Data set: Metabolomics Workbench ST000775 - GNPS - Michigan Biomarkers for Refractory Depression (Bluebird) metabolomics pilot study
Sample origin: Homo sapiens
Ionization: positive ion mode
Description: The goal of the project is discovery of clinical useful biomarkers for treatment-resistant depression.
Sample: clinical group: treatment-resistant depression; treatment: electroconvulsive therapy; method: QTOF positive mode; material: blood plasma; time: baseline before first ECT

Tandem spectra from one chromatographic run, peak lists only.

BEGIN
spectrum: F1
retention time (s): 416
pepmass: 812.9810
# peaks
86.098 , 2
125.000 , 4
184.074 , 100
185.077 , 27
186.078 , 11
810.003 , 5
END

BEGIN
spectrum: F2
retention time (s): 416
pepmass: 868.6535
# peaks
184.073 , 12
810.601 , 100
868.649 , 18
END

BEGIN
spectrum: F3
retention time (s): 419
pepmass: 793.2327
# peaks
184.074 , 5
651.532 , 18
652.536 , 100
758.562 , 1
782.575 , 3
786.591 , 4
END

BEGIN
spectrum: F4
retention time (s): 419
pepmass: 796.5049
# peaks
184.074 , 100
185.077 , 4
607.565 , 3
627.535 , 3
786.596 , 25
787.600 , 50
788.602 , 38
789.611 , 9
794.056 , 3
END

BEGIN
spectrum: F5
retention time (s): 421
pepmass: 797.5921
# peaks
184.074 , 100
185.076 , 12
614.521 , 3
625.514 , 7
738.514 , 3
749.508 , 9
786.598 , 63
787.609 , 5
795.060 , 4
END

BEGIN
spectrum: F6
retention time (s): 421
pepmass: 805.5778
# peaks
184.073 , 7
502.329 , 10
506.361 , 8
603.535 , 5
622.502 , 2
663.434 , 3
664.281 , 1
746.517 , 4
746.601 , 1
747.594 , 4
747.630 , 3
786.600 , 5
787.596 , 1
805.573 , 100
END

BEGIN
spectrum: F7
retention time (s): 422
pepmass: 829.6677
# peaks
184.073 , 22
465.340 , 2
506.363 , 1
770.599 , 1
771.620 , 17
799.552 , 1
811.648 , 1
811.681 , 1
824.576 , 1
826.995 , 1
829.674 , 100
END

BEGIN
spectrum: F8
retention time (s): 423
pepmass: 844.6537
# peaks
184.074 , 12
784.076 , 1
786.595 , 100
844.646 , 16
END

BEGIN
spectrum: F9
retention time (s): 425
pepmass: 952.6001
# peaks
184.073 , 12
758.565 , 100
786.585 , 2
812.599 , 1
812.634 , 3
836.607 , 2
892.555 , 1
892.586 , 4
952.590 , 31
END

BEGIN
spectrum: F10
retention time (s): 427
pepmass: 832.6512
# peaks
184.073 , 20
506.357 , 4
507.362 , 3
528.347 , 5
529.346 , 3
629.557 , 1
630.559 , 2
649.518 , 10
690.453 , 1
773.507 , 10
774.601 , 100
812.614 , 14
813.621 , 4
END

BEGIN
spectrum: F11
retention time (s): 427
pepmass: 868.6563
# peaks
184.073 , 10
808.006 , 1
810.600 , 100
868.645 , 26
END

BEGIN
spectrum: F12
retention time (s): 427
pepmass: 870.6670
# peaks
184.074 , 11
810.018 , 1
812.615 , 100
870.668 , 14
END

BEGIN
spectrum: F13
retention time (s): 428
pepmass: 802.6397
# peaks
184.073 , 41
185.076 , 6
186.078 , 1
504.348 , 1
661.548 , 1
709.496 , 1
744.586 , 100
769.580 , 1
770.606 , 2
774.593 , 6
775.608 , 7
786.596 , 2
792.582 , 2
792.617 , 1
END

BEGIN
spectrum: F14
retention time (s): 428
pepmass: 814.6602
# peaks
86.098 , 2
125.000 , 5
184.074 , 100
185.077 , 49
186.078 , 21
812.011 , 16
END

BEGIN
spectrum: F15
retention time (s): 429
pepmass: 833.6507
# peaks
184.074 , 51
185.077 , 4
650.516 , 19
746.607 , 4
773.517 , 3
774.513 , 21
774.565 , 7
774.609 , 4
775.508 , 3
775.603 , 100
812.615 , 77
813.619 , 68
814.599 , 3
814.625 , 4
END

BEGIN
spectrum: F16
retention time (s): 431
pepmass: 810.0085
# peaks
184.073 , 100
626.521 , 3
629.568 , 2
651.538 , 3
750.512 , 4
750.541 , 3
760.600 , 3
781.612 , 2
784.578 , 3
785.629 , 3
786.593 , 3
787.597 , 3
807.636 , 7
808.027 , 3
END

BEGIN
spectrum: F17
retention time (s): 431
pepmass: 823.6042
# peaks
184.073 , 100
185.076 , 14
186.076 , 4
651.533 , 8
764.554 , 3
765.610 , 17
775.525 , 7
812.611 , 71
813.615 , 6
821.015 , 4
END

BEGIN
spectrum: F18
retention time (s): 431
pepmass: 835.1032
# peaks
146.982 , 12
184.073 , 44
491.256 , 4
629.542 , 20
630.551 , 10
651.530 , 100
652.535 , 52
775.522 , 100
776.529 , 79
812.618 , 6
835.100 , 6
END

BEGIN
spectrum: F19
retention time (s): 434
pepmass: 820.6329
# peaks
184.073 , 22
762.598 , 100
820.623 , 70
END

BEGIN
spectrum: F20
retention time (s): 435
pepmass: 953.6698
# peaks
184.072 , 16
759.634 , 100
953.656 , 28
END

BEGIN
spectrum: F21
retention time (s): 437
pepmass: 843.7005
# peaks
184.073 , 20
767.639 , 1
784.550 , 3
785.649 , 100
843.695 , 13
END

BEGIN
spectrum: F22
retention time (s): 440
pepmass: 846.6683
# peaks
184.074 , 12
786.086 , 1
788.613 , 100
846.660 , 18
END

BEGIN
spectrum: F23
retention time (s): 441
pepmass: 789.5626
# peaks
86.098 , 3
125.001 , 8
184.074 , 100
184.964 , 4
185.077 , 38
505.349 , 2
524.371 , 3
525.373 , 4
606.555 , 2
787.088 , 17
END

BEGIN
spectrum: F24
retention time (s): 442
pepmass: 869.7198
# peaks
184.074 , 19
811.584 , 3
811.665 , 100
869.718 , 12
END

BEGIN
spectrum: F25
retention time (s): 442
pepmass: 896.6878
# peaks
184.074 , 11
838.630 , 100
END

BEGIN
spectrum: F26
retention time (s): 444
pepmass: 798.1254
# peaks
125.001 , 3
184.073 , 100
185.077 , 11
624.567 , 3
656.568 , 29
657.570 , 16
748.558 , 4
751.514 , 2
780.633 , 5
785.649 , 11
788.615 , 28
789.617 , 20
790.621 , 10
798.120 , 4
END

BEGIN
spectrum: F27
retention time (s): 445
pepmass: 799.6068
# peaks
184.073 , 100
185.076 , 9
186.077 , 2
601.567 , 3
627.528 , 4
658.576 , 9
751.524 , 5
781.641 , 10
788.613 , 39
789.622 , 4
797.067 , 4
END

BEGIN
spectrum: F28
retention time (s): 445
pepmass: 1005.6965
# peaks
184.073 , 12
810.594 , 4
811.588 , 10
811.665 , 100
1005.693 , 26
END

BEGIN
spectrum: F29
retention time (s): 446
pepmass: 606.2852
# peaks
215.143 , 17
223.053 , 41
224.056 , 23
271.207 , 33
272.210 , 42
279.116 , 100
280.119 , 86
297.126 , 18
298.129 , 15
335.178 , 61
336.182 , 77
343.087 , 15
494.194 , 20
550.257 , 32
END

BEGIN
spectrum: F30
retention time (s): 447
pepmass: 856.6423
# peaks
184.073 , 16
673.513 , 1
796.645 , 1
797.612 , 1
798.631 , 34
856.640 , 100
END
